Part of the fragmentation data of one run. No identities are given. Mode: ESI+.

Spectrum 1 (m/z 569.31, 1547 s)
365.410:258 423.074:358 507.199:212 509.281:380 525.317:297 526.244:308 538.183:342 539.303:208 550.499:378 551.290:999

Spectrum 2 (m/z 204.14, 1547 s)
122.119:127 125.910:551 137.918:152 148.027:157 162.136:74 167.974:481 176.020:108 185.971:999 187.109:161 189.205:123

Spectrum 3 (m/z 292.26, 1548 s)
219.141:999 232.042:38 246.124:97 247.159:96 248.240:91 250.269:65 264.306:100 265.182:70 274.166:399 275.278:145

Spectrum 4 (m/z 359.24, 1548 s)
297.214:155 299.154:171 314.118:242 315.082:302 316.242:148 327.309:137 331.197:204 340.203:220 341.134:999 342.148:297

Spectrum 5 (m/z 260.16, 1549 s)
199.965:212 214.064:328 216.118:281 217.013:269 218.074:264 231.085:202 232.184:341 242.112:999 243.061:181 245.054:166

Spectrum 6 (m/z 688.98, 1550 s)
369.963:204 527.274:380 539.337:232 545.375:180 568.073:215 592.690:174 615.344:245 644.475:204 670.536:314 671.301:999

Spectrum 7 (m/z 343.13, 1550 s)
240.305:225 269.166:163 283.200:201 297.185:389 299.130:382 314.242:311 315.200:221 324.203:462 325.060:999 326.229:246

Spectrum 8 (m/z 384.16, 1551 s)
171.107:118 296.283:141 302.268:138 312.168:111 338.220:144 342.089:155 344.277:113 356.314:150 366.130:999 367.310:211

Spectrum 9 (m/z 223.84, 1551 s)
137.056:184 163.006:416 176.912:355 177.963:251 181.079:168 181.875:175 182.806:519 195.093:178 205.133:703 206.045:999

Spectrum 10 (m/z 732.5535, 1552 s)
284.285:622 348.241:554 362.106:495 388.129:610 442.967:726 457.968:879 476.128:648 704.255:720 714.196:999 715.181:490

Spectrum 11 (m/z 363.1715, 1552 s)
250.991:999 299.282:99 317.150:104 319.049:76 321.190:84 327.179:73 335.199:113 344.118:113 345.128:601 346.187:236

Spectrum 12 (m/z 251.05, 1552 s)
152.075:114 153.058:322 190.171:95 191.072:78 205.058:124 207.933:106 214.917:304 232.048:253 233.082:999 233.979:96

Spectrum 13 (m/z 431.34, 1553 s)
331.262:84 343.302:51 358.044:71 362.774:61 385.259:65 386.271:73 387.317:148 396.303:61 413.225:999 414.212:122

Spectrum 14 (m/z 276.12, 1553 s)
202.124:136 216.070:249 230.056:185 230.972:196 232.265:203 234.147:177 247.130:156 248.257:363 258.111:999 259.248:238

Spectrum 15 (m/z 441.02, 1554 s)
242.204:127 337.106:140 378.195:107 383.058:114 396.221:280 396.999:206 405.046:176 413.348:133 422.145:521 423.149:999

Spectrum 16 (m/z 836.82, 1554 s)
401.797:492 433.328:334 636.571:293 649.641:256 667.259:318 709.280:277 712.480:284 716.354:273 735.247:341 818.193:999

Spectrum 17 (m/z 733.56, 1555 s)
405.171:387 470.039:276 523.393:294 587.156:314 682.328:281 689.118:516 692.334:319 697.535:999 715.034:621 715.943:340

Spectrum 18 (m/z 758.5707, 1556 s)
391.684:453 416.249:455 432.018:486 509.143:593 608.237:441 631.154:832 638.230:999 689.975:654 721.973:613 741.148:955

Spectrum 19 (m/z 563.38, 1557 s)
378.094:157 481.238:182 482.137:145 489.291:141 505.471:147 518.250:162 519.298:418 527.076:323 545.235:999 545.946:311

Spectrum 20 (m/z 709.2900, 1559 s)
385.193:366 417.347:374 419.094:246 549.524:443 572.982:248 627.273:380 663.161:367 664.307:292 681.181:276 691.404:999

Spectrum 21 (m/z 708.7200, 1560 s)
308.381:573 388.404:517 505.358:661 544.456:518 648.501:999 649.265:552 664.354:964 680.371:646 689.994:876 692.182:727

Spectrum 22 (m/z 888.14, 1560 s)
311.368:495 449.186:363 486.903:365 547.178:454 557.193:999 590.413:273 644.383:485 645.414:383 759.116:507 841.947:504

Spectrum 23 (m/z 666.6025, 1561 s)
539.370:379 541.494:329 572.368:309 594.006:378 603.658:293 607.387:400 609.268:425 620.291:318 623.347:636 648.005:999

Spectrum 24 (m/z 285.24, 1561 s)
216.912:66 235.137:120 239.074:53 240.988:48 243.158:60 253.064:999 257.138:48 267.061:256 268.033:121 271.099:90

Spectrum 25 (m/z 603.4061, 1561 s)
338.348:445 375.323:871 430.293:313 475.385:256 497.051:283 559.317:283 567.092:284 575.209:331 585.103:999 586.329:276

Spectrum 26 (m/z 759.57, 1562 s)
359.418:403 414.959:529 481.383:386 523.202:441 678.016:374 679.337:381 701.489:520 741.117:999 741.620:422 742.338:508

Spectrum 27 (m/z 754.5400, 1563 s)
439.329:61 546.084:95 549.354:65 551.365:67 571.394:336 634.268:70 692.380:72 695.310:999 736.318:72 737.145:129

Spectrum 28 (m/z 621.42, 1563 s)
483.308:36 522.405:35 533.538:42 536.508:59 553.281:37 563.389:76 593.454:47 603.253:171 604.180:121 621.422:999

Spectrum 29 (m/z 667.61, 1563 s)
373.363:257 385.329:273 490.942:285 587.490:504 599.182:382 623.285:733 624.331:899 626.834:252 649.314:999 650.203:310

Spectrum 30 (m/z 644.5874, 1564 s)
355.968:354 373.290:275 517.064:476 540.088:624 562.904:301 600.265:999 601.429:432 609.347:440 626.574:803 627.198:630

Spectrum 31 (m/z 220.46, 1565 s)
161.962:94 164.164:108 175.140:264 178.164:255 179.013:138 191.169:143 193.123:122 202.121:999 203.053:595 204.097:513

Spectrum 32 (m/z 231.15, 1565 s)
173.038:369 185.134:346 186.121:279 189.162:396 190.004:214 201.152:210 203.072:999 213.131:939 214.120:592 216.211:376

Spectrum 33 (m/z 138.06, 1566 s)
83.000:37 97.070:190 110.046:999 116.988:237 119.976:729 120.965:262 123.075:47

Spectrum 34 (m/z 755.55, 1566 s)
379.318:146 557.280:128 572.525:208 627.611:112 686.781:121 695.479:477 696.364:999 727.830:111 736.530:117 737.310:231

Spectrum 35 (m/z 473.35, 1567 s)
345.225:89 413.343:882 427.285:112 429.118:146 431.222:999 437.184:136 445.199:102 446.255:90 455.194:701 456.353:154

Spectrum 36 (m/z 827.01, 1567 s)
284.958:241 463.307:312 515.885:269 560.407:235 667.677:271 747.466:284 753.415:257 799.419:393 808.162:999 809.305:593

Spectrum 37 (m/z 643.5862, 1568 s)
435.076:202 469.289:262 481.148:203 498.175:192 503.304:201 523.313:202 599.182:290 615.664:294 625.135:999 625.976:178

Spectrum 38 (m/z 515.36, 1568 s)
287.358:220 328.228:147 443.339:177 446.838:146 456.250:222 471.060:343 483.417:151 487.459:314 497.196:999 498.265:459

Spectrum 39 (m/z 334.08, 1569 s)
260.085:112 272.135:220 274.187:212 288.085:274 290.089:128 298.229:166 306.236:300 315.187:384 316.043:999 317.135:307

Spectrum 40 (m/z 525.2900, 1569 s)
437.150:304 463.378:357 466.190:498 467.184:238 481.319:711 482.137:318 494.174:277 497.461:251 507.210:999 508.481:317

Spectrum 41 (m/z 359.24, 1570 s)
213.141:137 315.277:141 316.284:250 323.094:139 329.350:145 331.037:195 340.273:299 341.170:999 342.194:345 343.094:139

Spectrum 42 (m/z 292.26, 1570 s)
219.188:999 233.166:90 246.163:85 247.142:82 248.176:92 248.892:74 265.311:83 274.110:389 275.120:100 277.182:72

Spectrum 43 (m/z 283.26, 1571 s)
223.031:163 224.053:151 225.097:191 237.266:330 239.114:188 240.239:170 247.107:181 256.277:158 265.062:999 266.188:298

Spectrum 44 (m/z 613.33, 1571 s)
473.360:183 493.167:214 525.153:224 551.427:216 569.294:295 577.366:303 578.697:223 595.268:999 595.835:199 596.503:403

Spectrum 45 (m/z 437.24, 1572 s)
377.179:253 391.119:224 392.308:189 393.243:292 394.312:150 400.967:196 409.277:160 418.311:323 419.173:999 420.113:273

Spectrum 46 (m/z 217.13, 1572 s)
147.109:253 158.096:304 174.035:404 174.990:694 187.125:256 188.116:557 189.091:714 199.083:999 200.117:485 202.074:495

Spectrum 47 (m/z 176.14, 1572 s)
93.953:220 109.043:352 120.049:555 134.047:999 135.033:560 135.900:256 148.189:488 158.064:865 159.070:326 161.169:728

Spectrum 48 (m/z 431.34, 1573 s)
343.172:56 371.282:87 373.176:84 385.122:79 387.319:104 388.200:74 403.217:51 404.127:56 413.225:999 414.200:123

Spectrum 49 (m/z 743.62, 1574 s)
404.300:392 554.114:315 557.449:404 685.181:519 698.406:391 700.490:611 715.462:466 725.348:999 726.057:305 726.691:585

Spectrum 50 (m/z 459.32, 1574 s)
345.205:207 357.167:200 379.105:236 399.197:202 414.252:215 415.286:222 423.342:278 431.226:255 441.180:999 442.092:450

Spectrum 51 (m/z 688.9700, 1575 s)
264.220:466 326.174:557 400.088:845 429.390:999 519.202:544 629.061:522 643.226:630 645.121:888 670.489:531 671.263:479

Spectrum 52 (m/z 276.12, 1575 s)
206.088:96 216.092:328 216.992:147 230.111:148 232.025:146 234.182:126 248.106:148 257.165:109 258.076:999 259.165:189

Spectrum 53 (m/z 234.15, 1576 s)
164.002:124 174.138:154 176.075:158 178.162:136 188.068:128 192.021:278 206.038:268 216.059:999 216.882:291 219.123:124

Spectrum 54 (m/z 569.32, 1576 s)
393.203:167 508.442:138 510.437:163 511.319:185 525.151:389 526.505:188 533.091:360 550.334:304 551.339:999 552.127:161

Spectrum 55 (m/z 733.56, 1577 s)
420.967:418 475.939:443 597.238:497 635.118:529 671.380:814 677.276:424 697.398:423 701.353:414 715.007:999 716.095:871

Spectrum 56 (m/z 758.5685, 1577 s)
312.330:601 435.154:352 480.063:385 626.070:304 647.323:398 673.312:391 678.149:468 685.782:482 740.048:734 741.411:999

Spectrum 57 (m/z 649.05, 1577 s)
258.135:249 289.327:256 488.224:313 512.704:315 568.836:600 604.444:392 604.978:400 630.202:794 630.885:999 631.562:533

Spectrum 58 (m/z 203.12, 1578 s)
133.157:132 157.138:169 159.082:140 160.017:220 160.869:337 175.011:949 185.052:999 185.964:246 187.195:170 188.117:183

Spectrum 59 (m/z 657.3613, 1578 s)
385.297:86 521.241:123 551.229:76 576.970:94 589.069:129 597.351:97 621.141:137 638.825:170 639.360:999 640.318:376

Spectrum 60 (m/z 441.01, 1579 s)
352.237:214 369.245:266 383.154:214 395.199:408 396.312:360 397.301:343 405.188:275 413.222:259 422.111:999 423.185:823

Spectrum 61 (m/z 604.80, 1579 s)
399.389:173 401.087:185 477.352:272 544.215:167 545.346:206 560.277:208 561.212:263 568.060:166 586.328:929 587.223:999

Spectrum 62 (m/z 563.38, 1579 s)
489.181:171 494.983:320 505.181:301 517.470:217 520.395:288 527.261:234 535.374:246 544.615:178 545.233:999 546.096:260

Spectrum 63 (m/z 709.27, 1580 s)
282.292:268 393.222:317 487.370:269 502.345:372 547.390:289 552.441:264 651.456:637 666.163:518 690.732:417 691.324:999

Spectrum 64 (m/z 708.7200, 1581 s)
385.130:465 535.169:407 572.821:436 646.906:346 649.992:678 663.097:830 664.478:556 667.223:438 690.249:999 691.498:771

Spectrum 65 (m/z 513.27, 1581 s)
241.143:198 441.120:743 454.170:144 467.303:155 468.268:224 469.284:274 478.268:158 481.435:124 495.182:999 496.229:132

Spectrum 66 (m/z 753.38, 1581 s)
451.188:631 503.865:953 525.548:518 562.415:545 633.165:999 671.796:579 680.579:441 693.332:578 717.111:738 735.234:737

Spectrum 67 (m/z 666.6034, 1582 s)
528.440:525 620.063:678 621.430:784 622.246:658 630.288:674 631.631:971 639.336:545 648.037:610 648.552:999 649.390:873

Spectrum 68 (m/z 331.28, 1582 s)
272.179:66 285.089:40 286.160:67 287.005:59 289.187:53 295.316:42 299.191:31 303.152:94 313.257:999 314.166:87

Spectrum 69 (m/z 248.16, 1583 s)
188.042:109 192.110:180 202.076:184 204.051:114 205.011:114 206.176:133 220.062:229 230.117:999 231.054:281 233.186:124

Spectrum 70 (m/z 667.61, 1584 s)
316.149:227 379.238:540 411.170:234 468.328:291 509.828:251 607.466:296 623.236:574 631.473:266 649.075:999 650.238:942

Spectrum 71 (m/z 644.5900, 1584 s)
310.261:240 343.099:458 498.189:253 561.953:249 581.214:245 601.414:246 609.285:224 616.254:300 626.249:999 627.076:307

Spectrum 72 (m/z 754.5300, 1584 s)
455.160:86 488.981:59 492.482:66 498.015:94 562.167:58 571.472:107 695.298:999 695.897:198 697.293:78 736.255:249

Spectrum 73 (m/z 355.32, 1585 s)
295.259:126 296.141:150 310.198:119 311.106:124 313.127:573 314.220:999 327.179:164 332.164:180 337.133:451 338.150:187

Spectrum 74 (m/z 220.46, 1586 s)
162.166:384 164.103:293 176.978:247 178.137:332 179.050:276 192.007:541 193.033:336 202.084:999 203.030:999 204.079:836

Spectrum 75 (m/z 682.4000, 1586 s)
345.139:454 405.441:431 448.476:474 535.479:513 551.341:540 636.174:533 639.345:879 663.475:663 664.244:999 665.093:555

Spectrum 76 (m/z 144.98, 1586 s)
85.024:42 86.056:56 99.050:47 103.860:999 127.032:123

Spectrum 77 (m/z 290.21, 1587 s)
218.154:88 230.078:90 230.876:86 232.182:97 244.187:126 245.075:197 246.036:105 262.204:224 272.061:999 273.157:344

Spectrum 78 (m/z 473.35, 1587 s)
262.263:78 413.185:999 427.239:122 429.316:119 431.343:834 437.210:139 444.923:123 454.392:104 455.156:600 456.229:314

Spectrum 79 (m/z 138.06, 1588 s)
57.984:188 69.047:46 69.994:55 82.081:119 83.881:55 95.943:999 110.128:465 119.926:402 120.900:110 126.133:51

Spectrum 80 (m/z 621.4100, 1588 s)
328.149:185 491.321:171 505.401:164 533.087:189 537.144:279 553.208:213 561.295:298 577.389:180 603.171:999 604.139:441

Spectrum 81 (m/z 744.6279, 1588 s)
507.354:361 560.990:396 615.629:384 641.778:394 645.357:659 673.276:426 700.042:594 708.326:381 726.448:999 727.332:399

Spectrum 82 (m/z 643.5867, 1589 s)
484.394:230 520.616:241 542.370:268 548.466:293 586.236:323 599.449:292 601.104:286 607.161:449 625.278:999 626.333:347

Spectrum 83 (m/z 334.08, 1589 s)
271.076:15 288.117:21 288.964:23 290.145:21 302.133:14 306.092:32 315.129:61 316.160:108 317.046:21 334.083:999

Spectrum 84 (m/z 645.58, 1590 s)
452.394:266 536.750:218 570.907:201 576.863:199 582.178:193 599.042:235 601.924:223 602.521:250 627.173:999 628.336:729

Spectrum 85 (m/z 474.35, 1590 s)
413.211:743 414.230:656 415.207:142 416.135:137 431.323:999 432.156:472 447.263:140 455.282:170 456.198:788 457.173:240

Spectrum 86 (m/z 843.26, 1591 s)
481.961:337 566.345:157 601.433:160 720.380:180 783.635:200 807.239:529 815.444:260 824.538:616 825.441:999 834.781:511

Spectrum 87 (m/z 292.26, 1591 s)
219.070:999 233.103:75 234.011:64 246.171:55 248.186:55 249.133:56 250.124:97 264.142:91 274.157:440 275.128:157

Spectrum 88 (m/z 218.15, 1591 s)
162.086:511 173.901:423 175.207:349 176.033:677 176.974:421 185.975:359 190.115:568 200.057:999 201.159:363 203.109:396

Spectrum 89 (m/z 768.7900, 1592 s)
284.353:451 353.235:265 432.403:389 448.302:427 709.545:289 714.541:332 725.357:461 731.840:388 750.089:658 751.247:999

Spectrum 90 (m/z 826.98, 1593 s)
477.089:308 479.314:260 509.350:235 556.394:212 665.138:258 732.817:330 747.621:529 782.996:212 790.314:219 808.840:999

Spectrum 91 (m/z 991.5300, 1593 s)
435.001:940 541.376:655 548.409:875 639.362:421 653.160:597 761.176:602 827.309:768 848.764:999 874.702:569 955.178:809

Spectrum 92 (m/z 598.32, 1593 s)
337.013:272 475.202:214 551.092:253 552.259:567 554.339:254 555.276:999 566.354:352 579.378:451 580.229:420 581.472:319

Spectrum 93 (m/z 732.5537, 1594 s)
248.130:674 324.728:425 341.974:440 401.313:621 539.444:556 544.385:830 687.124:501 688.589:935 696.157:459 714.586:999

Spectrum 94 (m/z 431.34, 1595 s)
371.068:43 372.435:66 385.229:105 386.032:63 387.389:41 394.957:43 403.201:64 412.806:70 413.325:999 414.302:128

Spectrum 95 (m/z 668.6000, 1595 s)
239.142:356 410.417:510 595.303:562 610.425:392 611.539:390 623.406:432 624.193:678 632.257:385 650.310:740 651.161:999

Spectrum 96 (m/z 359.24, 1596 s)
213.089:100 264.185:120 298.283:99 313.176:257 314.143:261 315.146:386 317.093:185 331.165:317 341.131:999 342.083:388

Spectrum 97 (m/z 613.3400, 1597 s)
383.398:222 401.448:225 545.245:367 555.262:286 569.278:630 570.287:226 577.314:262 594.414:261 595.281:999 596.105:313

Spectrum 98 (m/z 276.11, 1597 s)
190.188:156 218.146:116 220.142:120 230.135:252 231.181:144 232.115:110 234.172:145 248.148:219 258.113:999 259.025:317

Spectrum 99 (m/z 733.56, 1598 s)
368.132:188 416.204:167 473.194:223 597.103:171 653.259:209 685.645:236 697.285:354 701.242:204 715.444:999 716.006:295

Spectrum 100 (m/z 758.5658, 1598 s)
443.080:999 460.162:344 603.375:287 639.190:637 712.223:326 714.631:301 721.950:821 722.622:347 740.096:590 741.097:951

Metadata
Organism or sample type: Spheciospongia vesparium
Mass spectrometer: 7T LTQ FT Ultra, Thermo Fisher Scientific
Setting: near-shore hard bottom reef
Method: reverse phase LC, positive ESI, FT-ICR
Material: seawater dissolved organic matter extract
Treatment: exhalent seawater
Study: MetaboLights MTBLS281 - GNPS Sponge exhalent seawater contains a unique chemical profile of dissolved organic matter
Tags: Coral reef sea water
